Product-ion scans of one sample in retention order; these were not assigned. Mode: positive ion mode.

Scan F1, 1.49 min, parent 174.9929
Abundant (> 33 %) | 150.971, 92.903, 84.963
Less abundant (8–33 %) | 168.988, 152.974, 150.917, 133.933, 120.910, 118.955, 117.936, 116.988, 110.911, 102.970, 97.008, 92.954, 90.950, 79.002, 74.934
Low abundance (≤ 8 %) | 153.076, 107.954

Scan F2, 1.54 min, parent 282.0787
Abundant (> 33 %) | 238.092, 183.066, 182.061
Less abundant (8–33 %) | 214.933, 211.938, 211.057, 210.086, 210.063, 195.112, 195.075, 168.923, 144.958, 135.120, 130.966, 95.088, 81.076, 79.052, 77.039
Low abundance (≤ 8 %) | 198.900, 188.922, 141.984, 137.066

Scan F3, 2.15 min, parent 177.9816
Abundant (> 33 %) | 91.057
Less abundant (8–33 %) | 164.953, 162.100, 153.958, 135.945, 133.067, 119.960, 119.050, 115.974, 108.960, 107.959, 90.950, 84.966, 80.995, 79.023
Low abundance (≤ 8 %) | 154.958, 132.963, 102.974, 99.005, 74.954

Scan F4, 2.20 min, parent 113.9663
Abundant (> 33 %) | 108.961, 90.950
Less abundant (8–33 %) | 100.947
Low abundance (≤ 8 %) | 89.928

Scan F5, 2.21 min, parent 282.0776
Abundant (> 33 %) | 282.076, 238.089, 210.092, 210.053, 182.061
Less abundant (8–33 %) | 239.089, 194.064, 188.925, 183.066, 154.068, 91.061, 90.949
Low abundance (≤ 8 %) | 278.916, 188.952, 183.023, 155.065, 154.980, 152.971, 149.010, 144.003, 134.982, 117.036

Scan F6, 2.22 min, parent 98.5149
Abundant (> 33 %) | 96.012, 90.949, 87.007
Less abundant (8–33 %) | 94.009, 92.956, 86.009
Low abundance (≤ 8 %) | 95.013

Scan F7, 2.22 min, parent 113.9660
Abundant (> 33 %) | 108.960, 90.951
Less abundant (8–33 %) | 100.945

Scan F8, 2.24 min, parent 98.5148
Abundant (> 33 %) | 96.013, 90.951, 87.007
Low abundance (≤ 8 %) | 78.001

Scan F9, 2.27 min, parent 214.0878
Abundant (> 33 %) | 214.088
Less abundant (8–33 %) | 212.073, 186.090, 186.055, 180.008, 174.141, 172.010, 149.084, 138.993, 131.931, 131.088, 129.997, 120.067, 111.987, 107.085, 104.052, 103.064, 95.018, 91.054, 90.906, 84.962, 79.022

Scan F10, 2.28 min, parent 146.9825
Abundant (> 33 %) | 123.967
Less abundant (8–33 %) | 136.956, 130.038, 124.019, 121.968, 119.063, 116.068, 100.947, 88.973, 82.938, 79.026, 77.008, 75.030
Low abundance (≤ 8 %) | 135.048, 122.968

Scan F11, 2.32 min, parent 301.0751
Abundant (> 33 %) | 301.077
Less abundant (8–33 %) | 226.029, 219.001, 211.046, 202.969, 199.987, 190.998, 184.011, 178.954, 173.103, 171.108, 167.073, 140.083, 120.046, 119.059, 108.046, 94.073, 86.070, 84.083, 83.051, 81.075, 80.052

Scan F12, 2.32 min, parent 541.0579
Abundant (> 33 %) | 271.034, 156.014, 108.047, 92.052
Less abundant (8–33 %) | 116.030, 110.062
Low abundance (≤ 8 %) | 444.176, 273.030, 272.033, 157.017, 120.055, 115.023, 109.051, 93.055, 80.052

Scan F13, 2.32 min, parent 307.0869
Abundant (> 33 %) | 238.088, 210.094, 210.057, 124.089
Less abundant (8–33 %) | 307.084, 263.011, 241.107, 229.103, 215.089, 204.043, 194.064, 191.000, 184.013, 182.066, 182.041, 175.090, 123.082, 120.055, 96.072, 93.037, 92.052, 83.064

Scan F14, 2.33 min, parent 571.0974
Abundant (> 33 %) | 301.076, 156.014, 108.047, 92.052
Less abundant (8–33 %) | 569.341, 569.312, 302.819, 302.074, 295.120, 293.022, 287.024, 285.028, 272.039, 271.034, 243.035, 213.033, 124.091, 110.066, 88.042, 86.098, 84.083, 83.057

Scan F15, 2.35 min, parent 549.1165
Abundant (> 33 %) | 279.093, 204.046, 124.089, 108.046, 92.052
Less abundant (8–33 %) | 280.094, 213.114, 186.034, 156.014, 110.063, 93.056
Low abundance (≤ 8 %) | 281.090, 205.048, 157.017, 133.971, 125.094, 122.074, 109.049, 107.063, 95.063, 81.048, 80.052

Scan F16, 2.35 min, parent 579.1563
Abundant (> 33 %) | 301.075, 108.047, 92.052
Less abundant (8–33 %) | 307.106, 302.073, 299.149, 241.111, 222.026, 158.010, 156.013, 124.088, 84.083, 81.073
Low abundance (≤ 8 %) | 448.929, 417.053, 314.188, 173.093, 169.132, 111.077, 109.048, 105.072, 86.082

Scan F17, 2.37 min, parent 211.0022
Abundant (> 33 %) | 156.014, 146.931, 128.921, 108.046, 92.052
Less abundant (8–33 %) | 204.945, 201.949, 172.904, 171.107, 166.943, 155.979, 150.114, 143.071, 126.928, 124.090, 110.952, 108.915, 95.009, 90.907, 89.963, 80.053, 78.039

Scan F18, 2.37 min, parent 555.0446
Abundant (> 33 %) | 156.013, 108.046, 92.052
Less abundant (8–33 %) | 285.022, 278.191, 271.035, 157.015, 130.018, 124.088, 110.064, 93.055
Low abundance (≤ 8 %) | 287.022, 286.026, 280.088, 279.100, 225.017, 218.113, 204.053, 184.962, 130.058, 120.056, 116.033

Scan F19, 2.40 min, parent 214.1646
Abundant (> 33 %) | 79.024
Less abundant (8–33 %) | 131.933, 129.050, 113.023, 97.034, 92.053, 77.044
Low abundance (≤ 8 %) | 209.939, 204.115, 203.946, 198.966, 149.053, 142.978, 128.959, 123.085, 117.073, 113.078, 95.080, 95.008, 89.910, 79.057, 78.008

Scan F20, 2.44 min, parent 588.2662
Abundant (> 33 %) | 278.193, 233.135, 205.105, 191.087, 117.073, 105.073, 91.058
Less abundant (8–33 %) | 311.086, 279.197, 279.092, 218.105, 206.109, 192.085, 179.090, 178.085, 156.014, 155.087, 129.073, 115.055, 95.089, 92.053, 84.084

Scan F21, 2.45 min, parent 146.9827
Abundant (> 33 %) | 123.967
Less abundant (8–33 %) | 133.963, 118.066, 117.056
Low abundance (≤ 8 %) | 145.071, 119.068, 119.002, 105.036, 98.947, 95.049, 92.938, 88.970

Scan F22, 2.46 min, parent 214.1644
Abundant (> 33 %) | 79.024
Less abundant (8–33 %) | 210.157, 208.981, 187.014, 185.100, 162.992, 151.935, 146.994, 132.062, 129.046, 117.077, 101.042, 97.037, 95.016, 92.902, 91.060, 81.072, 81.003, 80.026, 77.007, 75.027
Low abundance (≤ 8 %) | 113.028

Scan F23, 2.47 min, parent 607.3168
Abundant (> 33 %) | 278.193, 233.135, 191.087, 117.072, 105.072, 91.057
Less abundant (8–33 %) | 279.195, 234.140, 218.113, 205.102, 204.094, 192.092, 179.086, 155.087, 129.072, 118.075, 84.086
Low abundance (≤ 8 %) | 275.963, 206.113, 167.022, 156.085, 95.085

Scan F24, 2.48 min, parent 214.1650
Abundant (> 33 %) | 79.023
Less abundant (8–33 %) | 167.954, 149.945, 95.017, 85.051, 80.024, 77.044, 75.029
Low abundance (≤ 8 %) | 205.946, 191.146, 172.989, 145.071, 131.934, 130.972, 129.047, 108.964, 99.016, 97.033, 97.005, 95.050, 93.039, 77.008

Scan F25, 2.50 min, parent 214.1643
Abundant (> 33 %) | 79.024
Less abundant (8–33 %) | 117.079, 97.035, 95.088, 95.021, 93.039, 77.007, 75.029
Low abundance (≤ 8 %) | 203.928, 191.153, 173.137, 167.949, 164.006, 136.090, 118.077, 115.057, 113.967, 93.072, 90.908, 85.049, 84.961, 80.025

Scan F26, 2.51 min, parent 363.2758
Abundant (> 33 %) | 171.016, 155.021
Less abundant (8–33 %) | 157.001, 153.006, 138.989, 137.013, 121.016
Low abundance (≤ 8 %) | 363.275, 251.145, 216.871, 191.005, 175.015, 172.993, 172.019, 156.023, 140.024, 136.960, 122.111, 117.069, 97.063, 91.056, 79.025

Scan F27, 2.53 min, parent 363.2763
Abundant (> 33 %) | 171.015, 155.021
Less abundant (8–33 %) | 153.004, 137.011, 121.017
Low abundance (≤ 8 %) | 287.170, 267.143, 251.153, 233.139, 173.010, 172.995, 156.998, 156.020, 154.006, 139.021, 138.985, 119.000, 79.023

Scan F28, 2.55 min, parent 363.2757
Abundant (> 33 %) | 171.017, 155.021
Less abundant (8–33 %) | 157.002, 153.005, 139.023, 137.010, 121.016
Low abundance (≤ 8 %) | 268.097, 251.153, 183.076, 172.994, 158.006, 156.033, 156.015, 123.046, 96.089, 95.089, 93.038, 75.027

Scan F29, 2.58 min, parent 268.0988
Abundant (> 33 %) | 268.102, 212.108, 184.115
Less abundant (8–33 %) | 266.106, 216.954, 211.087, 209.105, 196.114, 185.115, 174.995, 162.977, 156.083, 131.987, 129.073, 128.063, 127.078, 124.066, 116.055, 110.059, 95.086, 91.057, 90.951

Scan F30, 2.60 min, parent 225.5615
Abundant (> 33 %) | 212.109, 184.114
Less abundant (8–33 %) | 213.111, 185.118, 131.976, 113.966, 108.961, 90.950
Low abundance (≤ 8 %) | 200.038, 156.083, 132.977, 129.072, 126.971, 116.977, 100.947, 88.954

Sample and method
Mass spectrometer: maXis
Run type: standard
Material: sulfamethazine, sulfadimethoxine, sulfachloropyridazine, coumarin-314, sulfamethizole, amitriptyline
Dataset: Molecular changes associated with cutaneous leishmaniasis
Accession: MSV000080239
